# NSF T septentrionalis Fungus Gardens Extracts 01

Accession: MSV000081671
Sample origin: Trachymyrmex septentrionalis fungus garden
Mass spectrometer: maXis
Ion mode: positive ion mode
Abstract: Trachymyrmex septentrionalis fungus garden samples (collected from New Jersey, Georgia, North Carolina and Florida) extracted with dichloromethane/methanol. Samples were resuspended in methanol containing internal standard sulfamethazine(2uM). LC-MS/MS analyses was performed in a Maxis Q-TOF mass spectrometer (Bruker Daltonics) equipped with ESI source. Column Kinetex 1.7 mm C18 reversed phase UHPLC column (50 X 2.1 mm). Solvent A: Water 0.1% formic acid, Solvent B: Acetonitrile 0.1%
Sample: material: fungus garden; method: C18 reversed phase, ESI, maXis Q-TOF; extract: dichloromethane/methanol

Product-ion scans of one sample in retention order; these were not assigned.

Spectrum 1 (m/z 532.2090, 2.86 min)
{"data": {"429.1468": 24,"430.1501": 11,"445.1395": 100,"446.1477": 15,"447.1428": 5,"458.1721": 33,"459.1693": 11,"460.1779": 3,"466.2331": 4,"488.2333": 3}}

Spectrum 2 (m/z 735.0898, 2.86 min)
{"data": {"275.0920": 73,"284.1023": 41,"286.0521": 35,"439.1091": 29,"494.5799": 32,"533.2114": 28,"538.1082": 28,"625.6371": 36,"645.0726": 35,"647.0756": 100}}

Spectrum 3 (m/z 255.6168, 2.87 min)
{"data": {"171.1160": 19,"175.0746": 13,"185.0965": 40,"186.1062": 100,"187.1100": 12,"199.1118": 32,"217.1217": 31,"227.1061": 10,"230.0966": 57,"245.1190": 14}}

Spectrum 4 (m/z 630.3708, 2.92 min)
{"data": {"183.1517": 14,"211.1458": 51,"243.1829": 10,"307.1514": 13,"324.2272": 100,"325.2322": 26,"400.7710": 7,"409.2799": 13,"452.3811": 10,"611.2321": 8}}

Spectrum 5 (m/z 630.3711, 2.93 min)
{"data": {"183.1502": 39,"211.1485": 36,"212.1444": 17,"213.1463": 6,"231.0094": 6,"268.9462": 6,"307.1542": 15,"324.2294": 100,"325.2322": 33,"443.1519": 8}}

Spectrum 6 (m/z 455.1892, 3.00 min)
{"data": {"194.1625": 11,"214.1040": 10,"239.0889": 100,"240.0927": 27,"281.1219": 11,"328.1509": 11,"349.0973": 11,"350.9960": 11,"352.0956": 12,"413.0899": 12}}

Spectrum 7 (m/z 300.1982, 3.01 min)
{"data": {"193.1370": 12,"195.0516": 5,"202.1072": 100,"214.1243": 6,"215.0577": 7,"216.1228": 63,"217.1233": 12,"228.1247": 8,"239.0834": 11,"242.1365": 15}}

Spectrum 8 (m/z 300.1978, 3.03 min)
{"data": {"176.0746": 7,"187.0682": 7,"191.0768": 8,"193.1351": 21,"202.1052": 100,"203.1134": 14,"216.1207": 89,"217.1214": 7,"218.1305": 9,"239.0936": 9}}

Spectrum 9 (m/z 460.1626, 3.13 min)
{"data": {"175.0773": 34,"203.0655": 73,"221.0838": 100,"227.1054": 61,"228.1134": 28,"231.0880": 24,"235.0403": 35,"239.0892": 25,"245.1140": 86,"263.1248": 59}}

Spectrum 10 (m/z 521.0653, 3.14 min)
{"data": {"221.1418": 18,"233.0123": 19,"247.9277": 19,"313.0826": 39,"407.1406": 17,"409.1039": 25,"428.1250": 16,"429.1264": 100,"455.1168": 43,"521.0618": 84}}

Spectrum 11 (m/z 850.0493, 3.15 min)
{"data": {"353.1686": 3,"521.0618": 12,"808.0011": 100,"809.0049": 15,"810.0104": 3}}

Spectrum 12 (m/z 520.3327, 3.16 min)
{"data": {"194.0513": 28,"232.0161": 30,"233.0024": 29,"234.0637": 29,"263.0964": 30,"269.0756": 45,"270.0819": 52,"313.0783": 52,"429.1208": 89,"455.1057": 100}}

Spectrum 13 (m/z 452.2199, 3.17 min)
{"data": {"193.0816": 7,"271.1156": 7,"299.1418": 7,"313.0729": 7,"331.1456": 17,"349.1548": 100,"350.1585": 12,"365.1496": 7,"408.2266": 24,"409.2302": 7}}

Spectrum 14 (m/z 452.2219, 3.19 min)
{"data": {"239.1223": 9,"272.0822": 10,"290.0937": 11,"333.1531": 17,"349.1575": 100,"350.1570": 42,"351.1606": 12,"408.2276": 35,"409.2358": 21,"435.1635": 9}}

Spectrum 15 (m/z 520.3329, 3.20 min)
{"data": {"179.0668": 31,"231.0145": 58,"234.0686": 33,"269.0782": 87,"270.0780": 51,"406.1288": 37,"429.1295": 100,"430.1244": 29,"455.1049": 81,"456.1009": 45}}

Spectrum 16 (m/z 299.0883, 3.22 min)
{"data": {"183.0983": 15,"190.0231": 23,"194.0076": 100,"194.0380": 17,"195.0093": 40,"202.1129": 20,"206.1305": 15,"237.0064": 21,"261.0346": 14,"261.9069": 15}}

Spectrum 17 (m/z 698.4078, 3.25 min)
{"data": {"185.1311": 27,"197.1262": 37,"268.1677": 66,"282.1843": 15,"311.2058": 16,"353.2563": 35,"354.2575": 19,"381.2565": 44,"514.2839": 100,"537.3820": 15}}

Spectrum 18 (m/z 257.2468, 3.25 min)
{"data": {"163.0294": 9,"177.0651": 26,"185.0945": 10,"195.0818": 13,"196.0897": 15,"198.0660": 11,"202.1063": 32,"208.0884": 13,"213.0916": 100,"214.0979": 40}}

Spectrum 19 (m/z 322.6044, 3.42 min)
{"data": {"185.0971": 100,"186.1034": 38,"192.0664": 39,"206.0424": 28,"221.0666": 67,"222.0753": 35,"230.0938": 25,"233.0305": 14,"248.0573": 97,"249.0570": 14}}

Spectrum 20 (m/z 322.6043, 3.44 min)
{"data": {"185.0980": 100,"186.1047": 26,"192.0653": 50,"206.0463": 11,"220.0617": 21,"221.0684": 20,"222.0737": 38,"229.0890": 18,"233.0318": 15,"248.0556": 60}}

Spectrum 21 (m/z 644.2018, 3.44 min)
{"data": {"185.0977": 100,"186.1042": 27,"187.0969": 6,"248.0538": 5,"600.2106": 47,"601.2136": 18,"602.2202": 6}}

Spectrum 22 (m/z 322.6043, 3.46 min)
{"data": {"185.0991": 100,"186.1047": 31,"192.0653": 75,"206.0432": 19,"220.0601": 29,"221.0677": 52,"222.0750": 43,"229.0885": 17,"248.0545": 92,"249.0579": 19}}

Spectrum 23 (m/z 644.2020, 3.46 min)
{"data": {"185.0985": 100,"186.1054": 22,"248.0493": 4,"600.2125": 60,"601.2147": 18,"602.2103": 7}}

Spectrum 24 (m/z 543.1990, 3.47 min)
{"data": {"214.0789": 13,"265.0820": 100,"270.1063": 12,"271.1112": 12,"277.0961": 12,"282.1130": 15,"283.0981": 23,"308.9473": 12,"314.0913": 11,"514.1494": 12}}

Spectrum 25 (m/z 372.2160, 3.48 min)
{"data": {"183.0794": 11,"194.0736": 15,"197.0947": 31,"209.0936": 15,"211.0744": 9,"225.0919": 100,"226.0933": 14,"227.1075": 9,"237.0906": 89,"238.0962": 11}}

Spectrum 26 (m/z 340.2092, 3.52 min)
{"data": {"179.9989": 18,"201.1214": 15,"233.1650": 100,"241.0803": 19,"243.9895": 18,"261.1561": 15,"263.0778": 15,"269.1046": 16,"271.1768": 32,"308.1613": 16}}

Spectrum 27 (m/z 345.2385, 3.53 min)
{"data": {"175.1188": 19,"185.1017": 14,"227.1737": 10,"233.1646": 100,"234.1673": 16,"239.1505": 7,"261.1599": 33,"262.1621": 11,"271.1792": 27,"288.2016": 46}}

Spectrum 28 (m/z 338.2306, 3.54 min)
{"data": {"185.1008": 22,"214.0856": 21,"227.1747": 56,"233.1615": 100,"237.1103": 19,"250.0145": 19,"256.2588": 45,"279.0639": 18,"298.2066": 17,"312.1074": 16}}

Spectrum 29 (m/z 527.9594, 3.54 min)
{"data": {"207.9751": 42,"225.9848": 52,"243.9950": 100,"245.9833": 20,"261.9607": 45,"340.9795": 34,"358.9873": 28,"360.1829": 20,"376.9934": 84,"377.9978": 19}}

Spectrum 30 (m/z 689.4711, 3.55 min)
{"data": {"261.2021": 8,"263.1337": 5,"278.1322": 5,"288.2001": 7,"289.1855": 5,"402.2718": 41,"403.2798": 17,"515.3594": 29,"516.3677": 6,"689.4688": 100}}

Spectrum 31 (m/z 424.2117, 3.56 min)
{"data": {"213.0842": 17,"223.0749": 18,"287.0868": 25,"301.1155": 17,"336.0830": 39,"343.1337": 100,"344.1286": 19,"344.1526": 20,"406.1931": 18,"407.2057": 20}}

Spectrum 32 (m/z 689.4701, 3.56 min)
{"data": {"289.1893": 9,"375.2902": 4,"402.2792": 18,"403.2756": 8,"470.2991": 3,"515.3611": 23,"516.3608": 7,"517.3755": 3,"548.3640": 3,"689.4686": 100}}

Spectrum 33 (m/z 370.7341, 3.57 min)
{"data": {"197.0941": 27,"197.1168": 26,"200.0539": 32,"203.1745": 27,"218.1580": 26,"225.0897": 100,"236.1445": 26,"270.1479": 46,"272.0310": 40,"295.1004": 28}}

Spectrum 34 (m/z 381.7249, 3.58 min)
{"data": {"175.1505": 49,"190.0576": 56,"198.1207": 61,"235.0792": 50,"251.1212": 62,"283.0729": 57,"303.1135": 87,"322.1208": 60,"359.1768": 100,"359.6840": 73}}

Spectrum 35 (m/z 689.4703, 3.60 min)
{"data": {"261.1934": 4,"288.2031": 4,"289.1920": 9,"402.2768": 27,"403.2794": 4,"515.3558": 28,"516.3590": 7,"548.3452": 3,"576.4019": 2,"689.4682": 100}}

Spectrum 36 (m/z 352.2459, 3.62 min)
{"data": {"175.1164": 49,"216.1368": 46,"239.1268": 23,"275.2112": 100,"288.2032": 76,"302.2145": 30,"303.2065": 47,"320.2357": 34,"337.2182": 23,"352.2450": 96}}

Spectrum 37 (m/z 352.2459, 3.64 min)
{"data": {"216.1383": 17,"233.1665": 27,"275.2103": 100,"276.2169": 27,"285.1911": 22,"288.2009": 46,"302.2218": 19,"303.2033": 17,"320.2348": 25,"352.2460": 25}}

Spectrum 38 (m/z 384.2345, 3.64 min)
{"data": {"178.1164": 15,"183.1489": 68,"184.1533": 9,"205.1317": 100,"237.0965": 10,"269.0866": 6,"269.1159": 11,"281.1855": 7,"323.1125": 5,"382.2070": 5}}

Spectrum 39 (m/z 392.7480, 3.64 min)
{"data": {"213.0860": 26,"223.0785": 30,"225.0950": 46,"241.0866": 67,"259.0862": 24,"271.0164": 24,"327.1911": 26,"331.1302": 100,"331.1700": 33,"391.1886": 24}}

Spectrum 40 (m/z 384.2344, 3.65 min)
{"data": {"178.1159": 12,"183.1492": 59,"184.1529": 6,"201.0461": 4,"202.1209": 4,"203.1122": 6,"205.1308": 100,"227.0277": 4,"269.1161": 12,"367.2226": 5}}

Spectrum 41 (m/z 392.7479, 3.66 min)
{"data": {"175.0811": 13,"213.0900": 13,"225.0928": 34,"237.0935": 32,"241.0860": 37,"269.1523": 13,"313.1184": 15,"331.1317": 100,"332.1367": 33,"376.1937": 39}}

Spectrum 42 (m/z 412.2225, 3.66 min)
{"data": {"175.1074": 22,"183.1051": 20,"197.0986": 67,"270.1537": 30,"307.1090": 28,"312.0998": 26,"319.6862": 100,"320.1852": 31,"341.6789": 24,"371.1777": 24}}

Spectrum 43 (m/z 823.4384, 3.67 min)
{"data": {"720.3743": 6,"779.4489": 100,"780.4510": 50,"781.4565": 19,"782.4572": 5}}

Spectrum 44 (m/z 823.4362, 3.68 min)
{"data": {"193.0840": 4,"313.7044": 4,"364.7177": 4,"475.1117": 4,"504.2584": 4,"522.2391": 4,"746.2927": 4,"779.4460": 100,"780.4474": 51,"781.4543": 24}}

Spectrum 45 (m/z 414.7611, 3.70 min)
{"data": {"176.1076": 59,"186.1011": 53,"209.0916": 69,"312.1103": 80,"319.6859": 100,"352.0807": 65,"373.2313": 57,"375.2015": 53,"397.1558": 74,"405.1916": 65}}

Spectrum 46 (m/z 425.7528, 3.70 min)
{"data": {"183.0775": 39,"205.0930": 33,"211.0771": 71,"213.0876": 55,"217.1081": 43,"218.0988": 39,"225.0952": 84,"262.1317": 35,"317.1182": 94,"331.1319": 100}}

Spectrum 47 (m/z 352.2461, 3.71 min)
{"data": {"175.1201": 16,"185.1049": 16,"213.0880": 13,"224.1620": 10,"233.1638": 100,"234.1659": 30,"261.1588": 31,"285.1883": 31,"302.2187": 56,"322.0880": 11}}

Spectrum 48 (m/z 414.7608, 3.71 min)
{"data": {"213.0889": 100,"233.0807": 46,"234.1027": 49,"249.1370": 34,"269.0484": 34,"339.0493": 41,"344.1313": 39,"377.2086": 41,"396.2655": 40,"396.7003": 36}}

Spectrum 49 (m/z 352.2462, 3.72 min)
{"data": {"175.1180": 25,"185.1030": 20,"233.1643": 100,"234.1684": 12,"241.1914": 7,"253.1668": 7,"261.1598": 36,"285.1922": 25,"302.2182": 45,"303.2219": 7}}

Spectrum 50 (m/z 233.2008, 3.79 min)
{"data": {"177.1423": 10,"185.9969": 14,"188.1037": 13,"200.1402": 8,"207.0045": 9,"215.0851": 4,"217.1016": 8,"233.2001": 100}}

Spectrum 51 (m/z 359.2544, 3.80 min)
{"data": {"175.1207": 23,"216.1366": 31,"241.1922": 22,"275.2134": 100,"279.0673": 14,"302.2162": 50,"303.2067": 25,"320.2348": 16,"342.0744": 32,"359.2583": 47}}

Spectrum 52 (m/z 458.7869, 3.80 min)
{"data": {"199.0956": 61,"283.1714": 80,"293.1092": 64,"302.2224": 69,"346.7680": 70,"352.2503": 57,"369.2216": 74,"371.0391": 79,"415.3093": 100,"437.2507": 61}}

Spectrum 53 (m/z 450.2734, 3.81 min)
{"data": {"175.1175": 42,"233.1711": 45,"261.1658": 63,"272.0424": 28,"337.1733": 34,"352.2471": 86,"388.2572": 100,"389.2580": 37,"407.2943": 32,"413.1433": 30}}

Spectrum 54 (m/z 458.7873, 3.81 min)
{"data": {"213.1003": 33,"216.1375": 31,"263.0793": 46,"270.0972": 37,"298.1070": 30,"341.7007": 34,"352.2544": 47,"353.2599": 41,"382.1493": 31,"388.2597": 100}}

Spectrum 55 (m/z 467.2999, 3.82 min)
{"data": {"183.0617": 43,"221.1133": 48,"221.1370": 44,"257.0696": 58,"262.1210": 100,"291.0898": 44,"307.1129": 39,"341.2050": 41,"371.2319": 87,"389.2619": 40}}

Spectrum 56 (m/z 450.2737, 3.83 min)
{"data": {"233.1649": 22,"261.1606": 25,"285.1978": 23,"352.2459": 90,"352.7435": 30,"353.2435": 16,"388.2615": 100,"389.2585": 32,"402.2738": 16,"415.3027": 34}}

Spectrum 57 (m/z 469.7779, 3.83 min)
{"data": {"175.1184": 43,"181.0638": 57,"214.0935": 44,"257.0675": 64,"275.0835": 100,"341.6911": 48,"362.2067": 80,"371.2355": 62,"409.2638": 48,"438.2332": 47}}

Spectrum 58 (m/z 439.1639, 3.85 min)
{"data": {"193.1344": 15,"225.0983": 21,"235.0735": 13,"239.0607": 80,"241.9962": 16,"257.0732": 60,"275.0780": 100,"276.0850": 33,"277.0789": 15,"343.1270": 23}}

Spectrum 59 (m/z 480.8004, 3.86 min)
{"data": {"222.0765": 30,"225.0863": 25,"239.1060": 30,"253.0859": 41,"254.0850": 27,"291.1488": 24,"343.1344": 100,"344.1336": 35,"361.1475": 24,"375.2083": 28}}

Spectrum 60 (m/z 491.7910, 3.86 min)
{"data": {"231.0181": 36,"302.2190": 43,"305.1632": 42,"352.2414": 100,"374.1755": 39,"409.2619": 43,"439.1674": 42,"445.2084": 46,"463.2776": 38,"479.2583": 38}}
